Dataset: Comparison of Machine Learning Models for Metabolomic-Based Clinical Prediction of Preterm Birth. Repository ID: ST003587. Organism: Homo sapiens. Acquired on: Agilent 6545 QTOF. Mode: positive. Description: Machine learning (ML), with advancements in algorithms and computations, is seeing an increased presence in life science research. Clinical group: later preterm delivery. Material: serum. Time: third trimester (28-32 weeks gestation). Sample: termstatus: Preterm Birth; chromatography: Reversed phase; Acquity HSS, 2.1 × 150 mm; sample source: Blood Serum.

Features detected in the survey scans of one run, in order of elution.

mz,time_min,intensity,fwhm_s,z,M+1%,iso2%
325.219,10.96,6.0e2,5,-,-,-
579.291,10.96,3.7e3,4,1,30,-
205.085,10.97,5.8e2,4,-,-,-
621.399,11.00,1.6e3,13,2,70,-
618.921,11.03,5.6e2,15,2,66,-
409.265,11.04,1.8e3,11,1,17,-
355.244,11.04,8.6e2,5,-,-,-
504.828,11.05,1.9e3,13,2,38,-
795.542,11.05,1.3e3,10,1,37,-
409.767,11.06,8.5e2,10,2,35,-
504.326,11.07,3.7e3,13,-,-,-
605.421,11.07,8.3e2,9,1,38,-
501.848,11.08,1.1e3,11,2,59,-
599.887,11.08,1.2e3,14,-,-,-
327.228,11.08,1.0e3,4,-,-,-
596.908,11.09,6.8e2,13,-,-,-
599.386,11.10,1.9e3,13,-,-,-
347.254,11.10,5.3e2,10,-,-,-
284.227,11.11,6.1e2,6,-,-,-
283.224,11.12,3.9e3,5,-,-,-
186.583,11.13,8.7e2,3,-,-,-
91.504,11.19,3.2e3,163,-,-,-
482.814,11.19,1.6e3,11,-,-,-
574.895,11.20,7.1e2,12,-,-,-
361.176,11.21,2.6e3,6,1,21,-
751.515,11.21,1.2e3,11,-,-,-
577.373,11.21,1.9e3,14,2,59,-
482.313,11.22,3.3e3,11,1,15,-
479.835,11.22,8.5e2,11,-,-,-
366.206,11.24,2.0e3,3,1,25,-
349.176,11.27,1.8e3,4,1,20,-
391.186,11.28,1.3e3,5,1,24,-
190.599,11.30,9.4e2,4,-,-,-
581.364,11.30,5.4e2,3,-,-,-
211.112,11.30,1.4e3,5,2,27,-
385.167,11.30,1.3e3,4,-,-,-
439.188,11.31,3.5e3,4,1,28,33
173.132,11.31,7.2e2,4,-,-,-
301.215,11.31,5.8e2,4,-,-,-
509.307,11.32,2.6e3,3,1,24,-
167.595,11.32,7.0e2,4,-,-,-
532.382,11.32,6.2e2,3,-,-,-
460.268,11.33,5.1e2,9,-,-,-
321.238,11.33,7.8e2,5,-,-,-
672.433,11.33,6.9e2,16,-,-,-
457.821,11.34,6.3e2,10,-,-,-
555.360,11.35,2.0e3,11,2,54,-
467.307,11.35,1.1e3,11,-,-,-
460.299,11.35,2.2e3,11,2,43,-
467.809,11.38,6.5e2,9,2,42,-
650.420,11.39,8.1e2,11,2,75,-
552.882,11.39,6.8e2,11,-,-,-
707.489,11.39,7.6e2,9,1,42,-
361.176,11.42,2.2e3,8,1,22,-
533.347,11.44,1.3e3,15,-,-,-
479.260,11.45,1.1e3,4,-,-,-
313.213,11.45,9.4e2,6,-,-,-
605.421,11.45,8.0e2,5,-,-,-
327.228,11.46,1.3e3,4,-,-,-
203.971,11.46,7.0e2,32,-,-,-
723.427,11.47,3.7e3,2,1,31,-
561.397,11.47,8.3e2,6,1,40,-
399.216,11.47,6.2e2,3,-,-,-
140.995,11.47,5.2e2,15,-,-,-
201.976,11.48,1.4e3,87,-,-,-
628.406,11.48,7.6e2,15,-,-,-
321.238,11.48,1.9e3,3,1,20,-
853.584,11.48,5.8e2,6,1,45,-
182.961,11.48,5.6e2,27,-,-,-
505.348,11.48,5.4e2,5,-,-,-
485.321,11.48,5.3e2,4,-,-,-
435.270,11.49,6.2e2,4,-,-,-
223.987,11.50,5.4e2,76,-,-,-
517.369,11.50,7.7e2,6,-,-,-
303.229,11.50,6.4e2,4,-,-,-
530.869,11.52,5.5e2,14,2,87,-
628.908,11.53,5.9e2,15,-,-,-
233.190,11.53,8.3e2,3,-,-,-
533.848,11.54,7.7e2,14,-,-,-
473.343,11.54,7.1e2,6,-,-,-
429.317,11.55,7.1e2,6,-,-,-
438.286,11.56,1.0e3,7,2,46,-
606.393,11.59,9.3e2,12,2,59,-
512.502,11.61,1.9e3,6,1,34,-
511.333,11.62,1.4e3,13,2,64,-
508.855,11.62,5.5e2,13,2,70,-
443.243,11.66,7.7e2,3,-,-,-
376.317,11.70,6.0e2,5,-,-,-
416.273,11.70,5.4e2,10,-,-,-
493.276,11.72,5.5e2,4,-,-,-
297.239,11.76,2.9e3,4,1,16,-
584.381,11.76,8.3e2,12,-,-,-
341.265,11.76,7.8e2,4,-,-,-
145.985,11.77,5.9e2,57,-,-,-
199.169,11.78,1.7e3,3,-,-,-
111.117,11.78,1.3e3,4,-,-,-
489.320,11.79,9.5e2,12,-,-,-
481.348,11.79,6.3e2,3,-,-,-
332.279,11.80,9.3e2,6,-,-,-
465.354,11.82,5.2e2,4,-,-,-
496.328,11.82,1.1e3,10,-,-,-
359.150,11.83,6.8e2,4,-,-,-
305.244,11.83,5.7e2,10,-,-,-
303.230,11.83,6.2e2,4,-,-,-
496.830,11.84,5.8e2,10,-,-,-
103.955,11.85,2.3e3,58,-,-,-
562.367,11.89,7.9e2,13,-,-,-
347.194,11.91,7.9e2,3,-,-,-
279.231,11.92,8.6e2,4,-,-,-
335.150,11.92,2.9e3,4,1,21,45
473.286,11.93,1.8e3,4,1,25,-
496.361,11.93,1.1e3,3,1,33,-
466.533,11.95,1.1e3,6,1,40,-
467.307,11.96,5.6e2,9,-,-,-
467.372,11.97,5.3e2,4,-,-,-
374.302,11.98,6.7e2,6,-,-,-
311.254,11.99,1.9e3,10,1,17,-
355.281,11.99,1.1e3,10,-,-,-
105.953,11.99,1.0e3,58,-,-,-
512.429,12.01,5.6e2,3,-,-,-
327.228,12.02,5.3e2,5,-,-,-
531.364,12.02,1.6e3,3,-,-,-
619.437,12.02,5.6e2,7,-,-,-
489.353,12.03,3.3e3,3,1,28,-
540.534,12.03,3.2e3,6,1,34,-
509.380,12.03,2.8e3,3,1,26,-
460.362,12.03,1.9e3,4,1,34,-
463.338,12.03,8.4e2,4,-,-,-
347.194,12.03,6.2e2,3,-,-,-
140.068,12.03,1.1e3,7,-,-,-
491.368,12.03,9.7e2,4,1,31,-
421.109,12.03,7.2e2,3,-,-,-
557.379,12.03,6.9e2,4,1,36,-
485.321,12.03,6.3e2,4,-,-,-
432.330,12.03,5.5e2,3,-,-,-
515.368,12.03,5.4e2,5,-,-,-
226.951,12.04,2.4e3,3,-,-,-
533.380,12.04,1.7e3,4,1,31,-
90.976,12.04,1.6e3,3,-,-,-
158.964,12.04,1.4e3,4,-,-,-
326.162,12.04,1.1e3,5,-,-,-
511.336,12.04,1.0e3,4,1,32,-
461.322,12.04,8.8e2,4,-,-,-
527.255,12.04,6.8e2,2,-,-,-
559.395,12.04,5.8e2,7,-,-,-
394.149,12.04,5.6e2,3,-,-,-
603.312,12.04,5.4e2,2,-,-,-
487.338,12.04,1.3e3,4,1,28,-
513.352,12.04,7.6e2,4,-,-,-
507.364,12.06,1.0e3,5,1,26,-
575.410,12.06,6.3e2,6,-,-,-
507.292,12.06,7.5e2,5,-,-,-
485.111,12.07,1.5e3,3,1,32,28
475.338,12.07,9.5e2,6,-,-,-
531.380,12.08,8.2e2,3,-,-,-
359.216,12.08,5.6e2,3,-,-,-
487.357,12.11,6.4e2,7,-,-,-
443.332,12.12,7.8e2,7,-,-,-
146.980,12.13,3.8e3,59,-,-,-
118.122,12.14,8.9e2,58,-,-,-
123.092,12.17,1.3e3,215,-,-,-
124.087,12.18,1.2e3,136,-,-,-
111.020,12.18,7.9e2,115,-,-,-
329.246,12.20,2.3e3,3,1,21,-
373.210,12.20,2.4e3,4,1,22,-
441.202,12.20,2.3e3,4,1,23,24
333.275,12.22,6.9e2,5,-,-,-
509.380,12.23,7.9e2,4,-,-,-
314.268,12.23,3.4e3,4,1,18,-
352.177,12.25,3.7e3,5,1,19,30
311.150,12.25,1.4e3,4,-,-,-
313.147,12.25,5.6e2,4,-,-,-
114.956,12.28,6.4e2,8,-,-,-
525.349,12.29,8.2e2,10,-,-,-
98.961,12.30,3.0e3,16,-,-,-
143.958,12.30,2.9e3,14,-,-,-
126.967,12.31,6.7e2,13,-,-,-
284.909,12.31,6.2e2,9,-,-,-
145.955,12.32,1.3e3,7,-,-,-
520.580,12.33,8.7e2,9,1,37,-
515.368,12.34,5.6e2,6,-,-,-
487.337,12.35,8.2e2,5,-,-,-
541.384,12.35,5.1e2,5,-,-,-
140.068,12.35,1.4e3,3,-,-,-
557.378,12.35,5.7e2,5,-,-,-
539.369,12.35,5.4e2,4,-,-,-
349.210,12.36,1.6e3,4,1,25,-
429.153,12.36,1.1e3,5,-,-,-
513.352,12.36,5.5e2,4,-,-,-
687.387,12.36,5.1e2,3,-,-,-
417.198,12.36,7.7e2,3,-,-,-
633.467,12.36,6.1e2,3,-,-,-
365.159,12.37,7.9e2,6,-,-,-
485.322,12.37,6.6e2,4,-,-,-
508.580,12.38,7.9e2,8,-,-,-
535.395,12.39,1.7e3,5,-,-,-
381.203,12.40,1.3e3,4,1,22,-
85.941,12.40,6.6e2,14,-,-,-
576.330,12.40,5.9e2,4,-,-,-
115.964,12.42,7.9e2,22,-,-,-
